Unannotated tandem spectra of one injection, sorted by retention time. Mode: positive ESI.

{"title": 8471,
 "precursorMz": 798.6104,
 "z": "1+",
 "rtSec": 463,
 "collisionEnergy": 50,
 "peakList": [[94.0411,106],[122.9246,999],[124.1388,115],[124.9222,515],[206.8863,497],[208.8840,355],[290.8441,124],[292.8428,126],[412.3195,102],[606.2911,98]]}

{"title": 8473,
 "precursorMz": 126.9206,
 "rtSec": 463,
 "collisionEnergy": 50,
 "peakList": [[40.9612,999],[54.9507,107],[95.3343,106],[112.7521,100]]}

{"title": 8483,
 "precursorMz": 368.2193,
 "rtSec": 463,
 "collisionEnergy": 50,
 "peakList": [[67.5276,802],[136.4755,952],[300.9985,999]]}

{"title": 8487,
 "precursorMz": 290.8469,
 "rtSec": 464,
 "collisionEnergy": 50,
 "peakList": [[79.6852,11],[86.8392,11],[93.2244,10],[122.9245,999]]}

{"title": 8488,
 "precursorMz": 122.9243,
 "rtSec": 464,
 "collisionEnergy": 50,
 "peakList": [[43.0280,183],[94.9296,206],[122.9252,999]]}

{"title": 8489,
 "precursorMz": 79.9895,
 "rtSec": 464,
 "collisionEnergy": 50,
 "peakList": [[42.1804,999]]}

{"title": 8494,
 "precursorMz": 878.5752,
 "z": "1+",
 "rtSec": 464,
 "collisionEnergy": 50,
 "peakList": [[122.9245,999],[141.1062,22],[206.8858,529],[290.8474,387],[584.0989,27]]}

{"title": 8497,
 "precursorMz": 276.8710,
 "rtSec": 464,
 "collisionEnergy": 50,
 "peakList": [[72.1488,795],[79.0158,934],[87.4153,844],[124.8095,917],[136.5891,999],[252.9695,862],[256.4238,812]]}

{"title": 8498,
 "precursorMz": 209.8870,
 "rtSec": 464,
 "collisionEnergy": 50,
 "peakList": [[94.5339,985],[119.0372,999],[142.5726,799],[189.0414,851]]}

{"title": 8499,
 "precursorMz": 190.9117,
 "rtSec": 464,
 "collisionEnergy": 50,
 "peakList": [[51.7365,622],[70.8233,625],[94.1100,899],[123.0183,999]]}

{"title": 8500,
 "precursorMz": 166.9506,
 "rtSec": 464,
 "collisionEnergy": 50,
 "peakList": [[43.7139,875],[59.1570,953],[59.3966,877],[59.4011,946],[65.1397,892],[73.4317,899],[112.7954,854],[119.6435,999],[134.4305,904],[145.7989,915],[156.6927,836],[157.6739,946]]}

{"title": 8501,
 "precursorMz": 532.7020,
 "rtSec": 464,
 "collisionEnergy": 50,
 "peakList": [[111.0913,807],[112.8958,999],[122.9633,659],[340.3929,714]]}

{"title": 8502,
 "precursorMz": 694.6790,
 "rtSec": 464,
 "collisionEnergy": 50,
 "peakList": [[72.9395,999],[73.6845,853],[279.4379,825],[459.2215,956]]}

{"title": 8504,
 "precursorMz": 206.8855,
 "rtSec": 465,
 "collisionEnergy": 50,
 "peakList": [[78.6669,18],[82.1032,16],[120.9786,18],[122.9245,999]]}

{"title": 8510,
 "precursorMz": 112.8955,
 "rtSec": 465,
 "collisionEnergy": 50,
 "peakList": [[52.7397,263],[58.5293,270],[64.6804,290],[112.8961,999]]}

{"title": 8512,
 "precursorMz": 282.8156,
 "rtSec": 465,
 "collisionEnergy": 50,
 "peakList": [[50.9719,515],[54.9648,641],[64.9787,550],[96.0418,618],[114.8933,999],[135.8697,685],[147.9986,605],[156.0088,589],[236.2737,655]]}

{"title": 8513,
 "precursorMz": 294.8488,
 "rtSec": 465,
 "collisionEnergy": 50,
 "peakList": [[122.9249,277],[124.9225,999],[126.9212,200],[200.0260,92]]}

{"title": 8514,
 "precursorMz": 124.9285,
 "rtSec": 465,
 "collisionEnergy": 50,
 "peakList": [[40.9612,999],[41.5577,11],[46.7421,11],[120.5812,12]]}

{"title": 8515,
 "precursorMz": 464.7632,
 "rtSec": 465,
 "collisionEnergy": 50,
 "peakList": [[57.9881,972],[61.9478,874],[87.0165,919],[92.8865,901],[95.0942,900],[98.9167,933],[108.0220,932],[131.0730,999],[132.8763,852],[154.1995,934],[170.0262,933],[170.8502,896],[244.9773,857],[247.0963,871],[293.1394,940],[296.1888,872],[328.1567,864],[451.7209,974]]}

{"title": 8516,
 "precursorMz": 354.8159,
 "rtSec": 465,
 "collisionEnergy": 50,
 "peakList": [[65.0208,903],[94.0948,893],[122.9245,999],[163.0976,875]]}

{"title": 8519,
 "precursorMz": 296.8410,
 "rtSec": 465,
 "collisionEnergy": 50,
 "peakList": [[72.1933,999],[72.2979,906],[77.9352,832],[78.4368,926],[85.5692,851],[103.9180,840]]}

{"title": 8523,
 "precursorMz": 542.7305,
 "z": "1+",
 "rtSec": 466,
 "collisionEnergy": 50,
 "peakList": [[122.9245,999],[206.8306,12],[206.8859,413],[290.8492,22],[390.0392,12]]}

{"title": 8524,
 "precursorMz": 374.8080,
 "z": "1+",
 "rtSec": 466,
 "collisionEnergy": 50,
 "peakList": [[52.0527,69],[122.9245,999],[184.1652,67],[203.1089,81]]}

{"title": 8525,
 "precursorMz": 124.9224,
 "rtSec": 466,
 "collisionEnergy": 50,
 "peakList": [[40.9612,999],[108.0795,14],[124.9228,32]]}

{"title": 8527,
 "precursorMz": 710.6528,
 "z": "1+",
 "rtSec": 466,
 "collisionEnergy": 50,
 "peakList": [[122.9244,999],[206.8856,557],[261.7689,41],[290.8472,171],[545.7944,42]]}

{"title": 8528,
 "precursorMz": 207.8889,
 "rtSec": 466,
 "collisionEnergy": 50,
 "peakList": [[56.0285,874],[61.9367,779],[64.9498,870],[66.9573,912],[69.0098,841],[85.0105,776],[91.9761,999],[102.9643,870],[105.9356,848],[112.9580,786],[133.9800,834],[148.1480,922],[149.0726,927],[160.1046,732],[176.0833,878],[184.8116,728],[185.9437,842]]}

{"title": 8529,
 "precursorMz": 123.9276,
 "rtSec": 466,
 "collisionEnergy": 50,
 "peakList": [[43.3847,999],[46.6613,926],[46.6643,860],[66.1444,894],[81.4947,919]]}

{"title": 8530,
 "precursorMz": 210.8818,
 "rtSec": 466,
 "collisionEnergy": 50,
 "peakList": [[50.3640,999],[50.5853,930],[65.7101,884],[82.2381,818],[83.1433,878],[84.2277,914],[86.5213,951]]}

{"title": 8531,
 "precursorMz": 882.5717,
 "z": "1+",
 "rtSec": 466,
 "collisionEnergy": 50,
 "peakList": [[122.9249,999],[124.9226,575],[141.0840,256],[170.8201,309],[206.8864,539],[208.8839,609],[330.2050,270],[531.8736,292]]}

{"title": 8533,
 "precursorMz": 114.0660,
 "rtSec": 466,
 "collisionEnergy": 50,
 "peakList": [[43.9533,101],[44.0495,789],[86.0713,109],[95.0145,110],[114.0659,999]]}

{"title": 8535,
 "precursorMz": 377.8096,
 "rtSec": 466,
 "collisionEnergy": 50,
 "peakList": [[54.9188,909],[71.8203,943],[91.3086,999],[129.3225,973],[136.5171,951],[140.8607,974]]}

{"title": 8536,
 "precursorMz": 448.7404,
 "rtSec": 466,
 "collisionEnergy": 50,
 "peakList": [[74.6924,999],[78.4566,791],[80.0891,993],[100.9455,841],[349.8035,915],[395.5157,910]]}

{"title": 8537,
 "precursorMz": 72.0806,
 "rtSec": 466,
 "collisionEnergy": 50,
 "peakList": [[55.0542,247],[72.0807,999]]}

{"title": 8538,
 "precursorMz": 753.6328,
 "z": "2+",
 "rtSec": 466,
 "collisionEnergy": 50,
 "peakList": [[194.3477,930],[299.7036,853],[407.2190,948],[640.9136,985],[946.2459,999]]}

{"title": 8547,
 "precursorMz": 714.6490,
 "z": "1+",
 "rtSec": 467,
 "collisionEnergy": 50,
 "peakList": [[97.0484,454],[122.9246,999],[124.9226,714],[131.0161,516],[151.8268,511],[160.8194,420]]}

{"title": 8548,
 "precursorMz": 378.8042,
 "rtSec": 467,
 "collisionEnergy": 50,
 "peakList": [[74.7569,945],[89.2759,906],[164.8433,794],[212.2801,866],[278.7346,999],[286.7995,829]]}

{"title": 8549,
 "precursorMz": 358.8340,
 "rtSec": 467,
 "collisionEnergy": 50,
 "peakList": [[53.4806,919],[54.3238,855],[76.7596,805],[76.9213,864],[84.7685,942],[122.9244,913],[157.6167,919],[158.4220,999]]}

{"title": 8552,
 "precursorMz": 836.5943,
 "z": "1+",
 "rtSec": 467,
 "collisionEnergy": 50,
 "peakList": [[122.9248,999],[216.8841,698]]}

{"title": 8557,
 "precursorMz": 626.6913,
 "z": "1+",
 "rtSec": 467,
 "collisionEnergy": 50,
 "peakList": [[83.8295,100],[122.9245,999],[141.2454,116],[206.8856,673],[353.6126,104]]}

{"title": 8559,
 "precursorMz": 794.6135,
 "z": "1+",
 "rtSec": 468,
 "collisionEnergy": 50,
 "peakList": [[122.9243,999],[162.0752,100],[178.1351,108],[206.8857,577],[219.9959,105],[290.8474,478],[444.1420,113]]}

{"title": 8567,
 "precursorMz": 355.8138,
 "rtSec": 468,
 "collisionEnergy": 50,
 "peakList": [[89.9840,547],[122.9251,999],[151.8943,473]]}

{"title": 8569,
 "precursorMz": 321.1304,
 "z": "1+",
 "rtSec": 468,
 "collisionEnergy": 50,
 "peakList": [[50.9926,875],[58.8763,685],[84.9195,761],[321.1334,999]]}

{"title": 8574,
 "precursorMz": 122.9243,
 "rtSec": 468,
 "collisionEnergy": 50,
 "peakList": [[76.0942,999],[80.0494,491],[122.9244,350]]}

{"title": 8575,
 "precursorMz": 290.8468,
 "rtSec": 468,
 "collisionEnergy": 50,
 "peakList": [[54.5083,43],[70.6244,40],[74.6094,37],[84.5301,40],[93.4118,40],[122.9245,999]]}

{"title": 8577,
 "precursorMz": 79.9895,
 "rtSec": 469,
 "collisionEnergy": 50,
 "peakList": [[50.7338,999],[58.8925,924],[60.3552,918],[61.0242,856]]}

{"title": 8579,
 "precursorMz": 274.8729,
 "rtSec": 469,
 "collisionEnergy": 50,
 "peakList": [[51.8478,302],[105.1658,276],[122.9251,999]]}

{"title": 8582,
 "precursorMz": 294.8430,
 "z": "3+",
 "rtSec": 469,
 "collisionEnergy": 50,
 "peakList": [[94.5019,856],[187.1135,999],[269.2527,831],[813.4413,814]]}

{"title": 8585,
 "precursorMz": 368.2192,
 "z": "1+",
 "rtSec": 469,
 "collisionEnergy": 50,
 "peakList": [[53.6714,858],[128.7424,747],[149.5375,999],[159.8140,953],[189.5601,728],[281.0148,846],[289.4722,786]]}

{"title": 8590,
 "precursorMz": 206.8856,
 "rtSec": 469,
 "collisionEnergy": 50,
 "peakList": [[98.1071,171],[122.9244,999],[136.1256,169],[177.1231,180]]}

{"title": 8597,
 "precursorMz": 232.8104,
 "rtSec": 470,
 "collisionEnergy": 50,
 "peakList": [[83.3970,905],[86.4269,935],[113.3333,875],[152.1217,999]]}

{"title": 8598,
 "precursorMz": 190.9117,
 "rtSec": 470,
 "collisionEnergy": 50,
 "peakList": [[44.4916,745],[44.4972,825],[61.1037,832],[108.2368,999],[112.7941,938],[135.9872,986],[152.2025,785]]}

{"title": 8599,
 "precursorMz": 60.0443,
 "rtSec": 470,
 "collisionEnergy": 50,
 "peakList": [[42.0338,12],[42.4110,10],[43.0178,355],[60.0443,999]]}

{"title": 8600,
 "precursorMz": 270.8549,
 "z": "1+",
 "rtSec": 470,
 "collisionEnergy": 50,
 "peakList": [[52.4104,999],[76.7833,914],[117.1936,918],[199.9829,862],[267.0541,943]]}

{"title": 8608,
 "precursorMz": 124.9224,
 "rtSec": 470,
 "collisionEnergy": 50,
 "peakList": [[40.9613,999],[52.9175,263]]}

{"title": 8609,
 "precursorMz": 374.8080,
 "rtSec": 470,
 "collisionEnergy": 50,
 "peakList": [[57.1794,999],[181.2329,840],[367.5051,918]]}

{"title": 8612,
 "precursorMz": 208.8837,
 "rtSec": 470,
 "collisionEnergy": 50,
 "peakList": [[51.9475,943],[55.6003,967],[61.1969,902],[64.6560,920],[77.3466,999],[82.1248,972],[105.8165,996],[189.6633,958]]}

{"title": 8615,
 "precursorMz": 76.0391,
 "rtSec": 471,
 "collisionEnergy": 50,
 "peakList": [[45.5812,476],[50.2276,556],[53.5794,425],[57.3044,474],[76.0392,999]]}

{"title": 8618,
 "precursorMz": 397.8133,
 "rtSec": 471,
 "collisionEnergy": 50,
 "peakList": [[60.9123,882],[72.8040,999],[206.0647,987],[302.5695,966]]}

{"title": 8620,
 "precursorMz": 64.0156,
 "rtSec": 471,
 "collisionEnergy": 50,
 "peakList": [[40.3899,992],[46.3764,960],[59.4378,999]]}

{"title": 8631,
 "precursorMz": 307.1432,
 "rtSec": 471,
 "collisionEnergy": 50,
 "peakList": [[70.9531,431],[73.0290,417],[184.0871,480],[185.0388,509],[187.0532,450],[246.9517,430],[261.1395,999],[290.1840,394]]}

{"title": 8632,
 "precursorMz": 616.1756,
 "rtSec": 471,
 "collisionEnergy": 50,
 "peakList": [[72.1067,136],[167.2037,136],[184.8501,161],[483.1245,193],[497.1460,344],[498.1494,999],[557.1627,751],[616.1749,898]]}

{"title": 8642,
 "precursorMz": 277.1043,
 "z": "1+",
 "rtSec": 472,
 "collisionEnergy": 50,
 "peakList": [[54.0795,789],[102.9736,785],[206.9281,735],[237.9048,687],[252.0798,780],[277.1064,999]]}

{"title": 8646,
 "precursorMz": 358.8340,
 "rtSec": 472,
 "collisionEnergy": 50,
 "peakList": [[63.5880,761],[106.1364,999],[240.8743,833]]}

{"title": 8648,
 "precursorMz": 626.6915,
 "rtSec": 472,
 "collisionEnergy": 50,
 "peakList": [[122.9249,999],[178.8303,976],[325.9528,922],[346.4511,924],[350.6322,908]]}

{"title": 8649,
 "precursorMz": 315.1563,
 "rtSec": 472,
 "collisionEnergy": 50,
 "peakList": [[282.9692,966],[295.0382,785],[297.9550,881],[304.2258,999]]}

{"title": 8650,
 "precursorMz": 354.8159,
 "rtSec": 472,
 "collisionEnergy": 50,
 "peakList": [[58.5304,869],[61.5675,999],[67.5778,822],[73.5412,743],[107.3861,824],[166.3628,804],[177.7296,703],[184.1204,766],[227.2169,935],[230.2888,843]]}

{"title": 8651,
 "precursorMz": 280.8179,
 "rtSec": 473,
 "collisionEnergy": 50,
 "peakList": [[81.3498,615],[84.5980,510],[89.5693,485],[93.2193,531],[102.1553,555],[104.6789,542],[107.5822,636],[109.1562,658],[112.8954,999],[126.4574,546],[180.2702,601]]}

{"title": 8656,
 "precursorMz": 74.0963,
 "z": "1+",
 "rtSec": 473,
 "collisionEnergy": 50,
 "peakList": [[46.0651,110],[74.0964,999]]}

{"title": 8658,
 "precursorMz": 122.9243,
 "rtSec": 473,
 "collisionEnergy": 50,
 "peakList": [[69.6880,300],[76.0942,999],[79.8300,236],[80.0497,551],[80.6441,262],[94.5326,329],[95.6860,256]]}

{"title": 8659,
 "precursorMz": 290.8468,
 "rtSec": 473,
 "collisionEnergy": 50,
 "peakList": [[83.9028,160],[122.9246,999],[135.0983,166]]}

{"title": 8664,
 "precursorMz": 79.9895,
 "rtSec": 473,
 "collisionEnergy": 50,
 "peakList": [[41.1112,859],[43.1641,888],[59.0462,999]]}

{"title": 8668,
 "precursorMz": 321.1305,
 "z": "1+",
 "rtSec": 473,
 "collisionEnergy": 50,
 "peakList": [[65.9037,880],[76.2507,986],[81.6292,890],[102.6618,982],[125.4296,999],[199.5183,887],[217.4667,996]]}

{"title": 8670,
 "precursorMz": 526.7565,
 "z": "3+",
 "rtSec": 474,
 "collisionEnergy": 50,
 "peakList": [[206.8853,999],[231.8784,795],[1202.8544,792]]}

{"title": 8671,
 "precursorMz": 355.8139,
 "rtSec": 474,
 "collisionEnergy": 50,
 "peakList": [[54.4676,919],[55.3857,915],[87.2905,999],[122.9241,933],[212.5422,855]]}

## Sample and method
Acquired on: Thermo Orbitrap Exploris 240
Sample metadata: run type: pooled QC; chromatography: HILIC; Atlantis Premier BEH Z-HILIC (100 x 2.1mm, 1.7um); material: Red blood cells
Data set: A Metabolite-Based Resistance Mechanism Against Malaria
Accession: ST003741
